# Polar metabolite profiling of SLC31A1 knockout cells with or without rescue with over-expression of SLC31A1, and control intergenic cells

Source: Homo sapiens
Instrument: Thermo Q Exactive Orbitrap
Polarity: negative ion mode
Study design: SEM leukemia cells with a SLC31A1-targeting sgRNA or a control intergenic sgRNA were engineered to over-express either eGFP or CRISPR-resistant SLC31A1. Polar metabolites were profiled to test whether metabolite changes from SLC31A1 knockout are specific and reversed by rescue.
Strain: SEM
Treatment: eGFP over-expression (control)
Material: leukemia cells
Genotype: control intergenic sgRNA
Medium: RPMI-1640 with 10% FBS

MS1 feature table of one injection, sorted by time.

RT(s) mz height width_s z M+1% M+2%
239 307.004 2.7e6 11 - - -
239 258.004 2.6e6 6 - - -
239 200.013 1.8e6 8 - - -
239 395.046 1.7e6 5 - - -
241 243.990 1.5e6 11 - - -
241 197.480 2.6e6 14 - - -
241 395.007 2.5e6 19 - - -
241 214.995 2.2e6 6 - - -
241 155.963 1.4e6 6 - - -
244 309.993 5.7e5 6 - - -
244 824.908 3.0e6 6 - - -
244 395.168 2.8e6 15 - - -
244 156.001 2.8e6 17 - - -
244 87.996 2.7e6 11 - - -
244 258.025 2.3e6 15 - - -
246 154.996 3.7e6 22 - - -
246 136.004 3.5e6 13 - - -
246 348.012 2.9e6 6 - - -
246 257.955 2.5e6 8 - - -
246 261.989 2.3e6 6 - - -
246 257.935 1.9e6 8 - - -
246 394.877 1.8e6 14 - - -
246 231.954 1.4e6 5 - - -
246 306.841 1.3e6 10 - - -
247 154.993 3.7e6 22 - - -
247 257.959 2.7e6 3 - - -
247 226.009 2.1e6 16 - - -
247 262.983 1.9e6 5 - - -
249 310.986 4.3e5 6 - - -
249 138.002 2.1e6 16 - - -
249 258.977 2.0e6 8 - - -
249 78.906 1.7e6 22 - - -
249 91.740 1.5e6 25 - - -
251 138.991 3.2e6 6 - - -
251 394.762 3.0e6 8 - - -
251 202.987 2.6e6 17 - - -
251 230.995 2.5e6 22 - - -
251 94.996 2.3e6 8 - - -
251 212.984 2.3e6 8 - - -
251 286.972 1.0e6 6 - - -
252 490.957 1.4e6 3 - - -
254 139.985 3.4e6 37 - - -
254 156.996 2.8e6 32 - - -
254 345.002 1.4e6 5 - - -
255 198.002 3.5e6 8 - - -
255 395.180 2.7e6 10 - - -
255 273.984 2.1e6 8 - - -
255 241.974 1.7e6 5 - - -
257 164.989 3.7e6 16 - - -
257 262.983 2.4e6 11 - - -
257 226.009 2.1e6 10 - - -
258 261.627 1.4e6 97 - - -
259 82.996 3.3e6 13 - - -
259 243.985 2.9e6 5 - - -
259 395.053 2.3e6 6 - - -
259 275.013 1.9e6 8 - - -
260 123.986 3.1e6 10 - - -
260 156.002 2.6e6 8 - - -
260 258.004 2.5e6 13 - - -
261 306.842 5.9e5 13 - - -
262 88.105 2.4e6 25 - - -
263 112.987 3.5e6 37 - - -
263 256.974 3.4e6 4 - - -
263 212.017 2.7e6 8 - - -
263 233.976 2.4e6 6 - - -
263 168.984 2.4e6 8 - - -
265 394.916 3.4e6 16 - - -
265 258.012 2.2e6 6 - - -
265 244.008 2.1e6 8 - - -
265 263.991 1.8e6 6 - - -
266 230.994 3.3e6 37 - - -
266 233.986 2.0e6 3 - - -
268 395.169 3.7e6 11 - - -
268 202.987 2.6e6 10 - - -
270 394.877 2.7e6 13 - - -
270 286.971 1.3e6 5 - - -
271 258.977 1.6e6 6 - - -
271 194.011 3.2e6 21 - - -
271 229.016 2.8e6 14 - - -
271 259.963 2.1e6 6 - - -
271 394.893 2.0e6 6 - - -
273 226.009 2.6e6 8 - - -
273 345.001 2.1e6 3 - - -
273 234.970 2.1e6 10 - - -
273 261.989 1.9e6 10 - - -
273 350.998 1.6e6 10 - - -
274 124.987 3.6e6 62 - - -
274 394.908 2.6e6 6 - - -
274 257.951 2.6e6 5 - - -
274 262.983 2.4e6 8 - - -
274 395.015 2.3e6 14 - - -
276 225.997 3.7e6 6 - - -
277 261.635 1.6e6 100 - - -
278 395.053 3.0e6 6 - - -
279 259.970 3.7e6 21 - - -
279 257.935 2.6e6 19 - - -
279 228.008 2.5e6 11 - - -
281 395.046 1.8e6 14 - - -
281 275.013 1.4e6 5 - - -
282 201.021 3.7e6 13 - - -
282 88.105 2.8e6 13 - - -
284 396.933 1.4e6 11 - - -
284 257.955 2.5e6 14 - - -
284 258.011 2.0e6 8 - - -
286 112.987 2.9e6 10 - - -
286 310.977 2.8e6 14 - - -
287 78.906 2.0e6 18 - - -
288 395.053 2.0e6 8 - - -
289 214.995 2.9e6 6 - - -
289 395.060 2.0e6 8 - - -
289 395.030 1.7e6 13 - - -
289 273.984 1.5e6 8 - - -
290 309.993 7.0e5 8 - - -
290 813.921 3.7e6 10 - - -
290 123.986 3.0e6 8 - - -
290 307.127 1.7e6 5 - - -
290 302.014 1.7e6 5 - - -
292 395.015 2.8e6 13 - - -
292 91.740 1.9e6 16 - - -
294 277.989 3.3e6 10 - - -
294 416.947 2.4e6 10 - - -
294 257.943 2.1e6 5 - - -
294 335.016 1.6e6 11 - - -
295 200.013 3.1e6 10 - - -
295 228.008 2.2e6 16 - - -
295 306.843 2.0e6 3 - - -
295 78.906 1.5e6 6 - - -
297 348.012 2.6e6 8 - - -
297 212.018 1.9e6 6 - - -
298 394.901 2.2e6 8 - - -
298 258.976 3.6e6 6 - - -
298 164.989 2.9e6 6 - - -
299 395.156 1.8e6 10 - - -
300 201.021 3.6e6 13 - - -
300 212.984 3.0e6 8 - - -
300 257.935 1.5e6 5 - - -
301 245.981 3.5e6 6 - - -
301 395.038 1.8e6 6 - - -
301 257.955 2.6e6 8 - - -
301 307.009 2.1e6 10 - - -
301 275.012 1.3e6 10 - - -
303 262.999 4.6e5 6 - - -
303 259.970 2.9e6 6 - - -
303 395.054 2.4e6 6 - - -
305 78.906 2.1e6 8 - - -
308 201.001 3.7e6 6 - - -
308 164.017 3.1e6 10 - - -
308 258.019 2.8e6 4 - - -
311 394.908 3.7e6 13 - - -
311 258.095 2.5e6 6 - - -
311 305.978 2.5e6 10 - - -
312 263.991 7.8e5 14 - - -
313 214.987 3.7e6 21 - - -
313 226.009 2.7e6 4 - - -
313 243.990 2.0e6 14 - - -
313 258.998 2.0e6 6 - - -
313 309.993 2.0e6 6 - - -
313 241.974 1.7e6 4 - - -
314 307.004 3.5e6 21 - - -
314 177.979 2.9e6 6 - - -
314 275.013 2.1e6 6 - - -
316 200.013 2.4e6 6 - - -
317 307.126 6.5e5 8 - - -
317 399.960 2.3e6 5 - - -
317 257.935 2.1e6 16 - - -
319 164.017 3.4e6 21 - - -
319 261.989 1.1e6 6 - - -
321 394.885 1.7e6 5 - - -
321 88.217 1.5e6 6 - - -
322 258.976 3.1e6 5 - - -
322 310.977 2.6e6 13 - - -
322 345.001 2.4e6 11 - - -
322 399.960 2.2e6 6 - - -
322 395.046 1.9e6 8 - - -
324 225.997 3.3e6 11 - - -
324 201.001 2.9e6 10 - - -
324 394.877 2.5e6 19 - - -
325 230.995 2.3e6 13 - - -
325 307.130 6.7e5 8 - - -
325 258.094 3.6e6 6 - - -
325 88.107 3.4e6 27 - - -
325 395.941 3.3e6 5 - - -
325 177.979 3.2e6 14 - - -
325 124.987 2.9e6 24 - - -
326 395.159 1.8e6 6 - - -
327 138.988 3.7e6 8 - - -
327 201.021 3.5e6 16 - - -
327 256.974 2.8e6 6 - - -
328 212.984 3.4e6 17 - - -
328 234.969 2.7e6 5 - - -
328 112.987 2.1e6 6 - - -
328 78.906 2.0e6 6 - - -
328 395.037 2.0e6 4 - - -
330 306.967 3.3e6 8 - - -
330 395.015 2.6e6 10 - - -
330 226.009 2.1e6 10 - - -
330 262.982 1.6e6 3 - - -
330 258.007 1.6e6 5 - - -
330 153.946 1.5e6 10 - - -
331 394.762 1.5e6 8 - - -
333 147.030 2.1e6 10 - - -
333 343.966 1.2e6 10 - - -
335 138.002 3.1e6 8 - - -
335 395.166 2.5e6 4 - - -
335 395.941 2.4e6 5 - - -
335 156.996 1.4e6 6 - - -
335 277.943 1.4e6 6 - - -
335 372.957 1.4e6 7 - - -
335 394.776 1.2e6 5 - - -
335 306.843 1.2e6 7 - - -
335 237.124 8.1e5 75 - - -
336 273.999 1.9e6 19 - - -
336 122.025 1.5e6 27 - - -
336 172.958 1.5e6 5 - - -
336 395.037 9.9e5 6 - - -
336 320.006 8.9e5 21 - - -
336 432.920 8.7e5 8 - - -
336 274.006 8.4e5 6 - - -
336 427.939 7.0e5 8 - - -
338 417.950 7.4e5 13 - - -
338 196.040 1.7e6 29 - - -
338 199.018 1.7e6 10 - - -
338 96.977 7.8e5 16 - - -
338 271.045 4.1e5 6 - - -
340 271.035 2.5e6 24 1 14 -
340 136.040 2.1e6 40 - - -
340 126.986 1.4e6 35 - - -
340 166.054 1.4e6 44 - - -
340 246.018 1.4e6 40 - - -
340 131.091 1.3e6 14 - - -
340 160.061 7.9e5 35 - - -
340 426.954 7.7e5 19 - - -
340 211.010 7.5e5 6 - - -
340 84.443 5.8e5 8 - - -
340 270.036 3.8e5 3 - - -
341 80.965 3.7e6 27 - - -
341 761.966 2.8e6 52 - - -
341 218.028 1.8e6 35 - - -
341 135.030 5.4e5 10 - - -
341 395.152 3.7e5 10 - - -
343 76.970 1.8e6 27 - - -
343 176.056 1.4e6 51 - - -
343 154.014 8.6e5 8 - - -
343 814.920 7.4e5 6 - - -
343 283.264 5.7e5 10 - - -
343 112.999 5.0e5 10 - - -
343 348.012 4.0e5 5 - - -
343 237.067 3.9e5 11 - - -
344 168.984 1.3e6 41 - - -
344 362.970 1.1e6 39 - - -
344 200.025 9.9e5 13 - - -
344 274.998 9.6e5 35 - - -
344 322.980 4.7e5 33 - - -
345 293.176 1.7e6 75 - - -
346 255.233 1.6e6 34 1 30 -
346 84.332 1.5e6 52 - - -
346 95.980 1.2e6 25 - - -
346 84.331 1.1e6 54 - - -
346 317.043 1.1e6 37 - - -
346 627.946 6.9e5 10 1 36 -
348 166.014 9.4e5 97 - - -
348 729.995 9.2e5 11 - - -
348 762.965 7.9e5 44 - - -
348 100.986 6.0e5 68 - - -
348 230.018 3.9e5 8 - - -
348 303.045 3.8e5 5 - - -
348 239.041 3.5e5 11 - - -
348 248.019 3.4e5 7 - - -
348 295.987 3.2e5 8 - - -
348 561.986 3.1e5 5 - - -
348 271.018 3.0e5 6 - - -
348 225.034 2.7e5 11 - - -
349 211.010 5.7e5 10 - - -
351 227.005 2.5e6 3 - - -
351 242.982 2.4e6 3 - - -
351 232.973 2.1e6 4 - - -
351 395.172 1.6e6 6 - - -
351 154.996 1.5e6 6 - - -
351 395.941 1.3e6 4 - - -
351 277.996 1.3e6 3 - - -
351 244.973 1.3e6 3 - - -
351 394.752 1.2e6 7 - - -
351 301.011 1.2e6 5 - - -
351 230.981 1.2e6 3 - - -
351 154.003 1.1e6 13 - - -
351 245.029 1.1e6 29 - - -
351 153.990 1.0e6 8 - - -
351 171.987 9.6e5 8 - - -
351 304.977 9.2e5 4 - - -
351 277.975 8.6e5 5 - - -
351 87.996 8.5e5 5 - - -
351 123.009 7.8e5 24 - - -
351 394.885 7.2e5 5 - - -
351 345.001 6.7e5 4 - - -
351 138.002 6.5e5 11 - - -
351 156.996 6.5e5 8 - - -
351 106.041 6.2e5 29 - - -
351 244.008 4.5e5 3 - - -
351 168.012 4.3e5 14 - - -
351 122.007 4.0e5 24 - - -
351 101.024 3.0e5 10 - - -
351 248.002 2.8e5 24 - - -
352 200.997 2.7e6 164 - - -
352 365.992 1.6e6 51 - - -
352 171.027 8.8e5 25 - - -
352 218.023 7.1e5 30 - - -
352 271.046 5.1e5 11 - - -
352 456.939 3.5e5 8 - - -
354 278.012 9.5e5 41 - - -
354 247.026 8.6e5 24 - - -
354 425.989 3.6e5 16 - - -
354 366.002 2.9e5 13 - - -
355 110.991 2.5e6 21 - - -
355 245.971 3.5e5 12 - - -
357 362.963 4.2e5 17 - - -
357 96.977 4.2e5 11 - - -
357 151.994 3.4e5 10 - - -
358 395.178 3.9e5 9 - - -
358 395.052 3.1e5 11 - - -
359 729.995 1.7e6 25 - - -
359 80.780 1.6e6 22 - - -
359 275.029 1.1e6 11 - - -
359 209.003 6.8e5 41 - - -
359 153.992 6.7e5 11 - - -
359 169.008 5.0e5 107 - - -
359 462.918 4.1e5 12 - - -
359 211.018 4.0e5 13 - - -
359 318.035 3.7e5 21 - - -
359 122.001 3.7e5 11 - - -
360 384.975 1.6e6 40 - - -
360 780.948 8.9e5 40 - - -
360 440.971 4.6e5 5 - - -
360 111.020 3.7e5 22 - - -
360 311.995 3.3e5 19 - - -
360 152.035 3.0e5 11 - - -
360 224.997 3.0e5 8 - - -
361 277.018 1.4e6 46 1 17 -
361 275.026 3.5e5 8 - - -
362 586.982 5.9e5 24 - - -
362 185.986 4.7e5 17 - - -
362 116.072 3.4e5 17 - - -
363 128.035 3.8e6 27 - - -
363 395.170 6.5e5 11 - - -
363 494.890 4.7e5 5 - - -
363 730.995 4.6e5 16 - - -
363 80.891 3.9e5 10 - - -
363 385.979 3.5e5 20 - - -
363 748.975 3.4e5 8 - - -
363 480.072 3.4e5 14 - - -
363 167.005 3.4e5 10 - - -
363 168.012 3.3e5 8 - - -
363 136.101 3.3e5 11 - - -
363 156.996 3.1e5 25 - - -
363 278.983 3.0e5 5 - - -
363 274.993 2.6e5 5 - - -
367 593.978 3.1e6 27 1 32 -
367 187.022 1.4e6 43 - - -
367 80.778 1.1e6 21 - - -
367 122.025 1.0e6 22 - - -
367 83.025 5.0e5 61 - - -
367 109.041 4.1e5 19 - - -
367 99.020 3.2e5 21 - - -
367 219.016 3.0e5 6 - - -
367 82.041 2.9e5 6 - - -
368 362.974 8.8e5 34 - - -
368 364.998 2.2e6 41 - - -
368 139.015 4.4e5 24 - - -
368 84.444 3.9e5 21 - - -
368 363.024 3.9e5 8 - - -
368 434.128 3.7e5 23 - - -
368 179.056 2.7e5 13 - - -
370 395.181 5.5e5 9 - - -
370 395.015 4.0e5 6 - - -
370 87.996 3.8e5 6 - - -
370 164.072 3.7e5 17 - - -
370 88.988 3.6e5 51 - - -
370 394.877 3.4e5 12 - - -
370 395.045 2.8e5 10 - - -
371 812.920 2.1e6 6 1 29 -
371 273.976 2.1e6 4 1 11 -
371 275.979 2.0e6 4 - - -
371 395.007 1.1e6 4 - - -
371 394.757 1.1e6 12 - - -
371 261.980 1.0e6 5 - - -
371 352.971 9.9e5 4 - - -
371 139.989 9.4e5 6 - - -
371 395.941 6.3e5 5 - - -
371 262.988 6.2e5 4 - - -
371 185.969 5.6e5 22 - - -
371 306.967 5.1e5 5 - - -
371 277.995 4.9e5 5 - - -
371 124.994 4.7e5 5 - - -
371 261.042 4.6e5 5 - - -
371 171.987 4.5e5 21 - - -
371 213.992 4.2e5 11 - - -
371 181.025 3.6e5 46 - - -
371 135.986 3.5e5 10 - - -
371 121.029 2.9e5 32 - - -
371 301.011 2.8e5 7 - - -
373 171.000 3.3e5 25 - - -
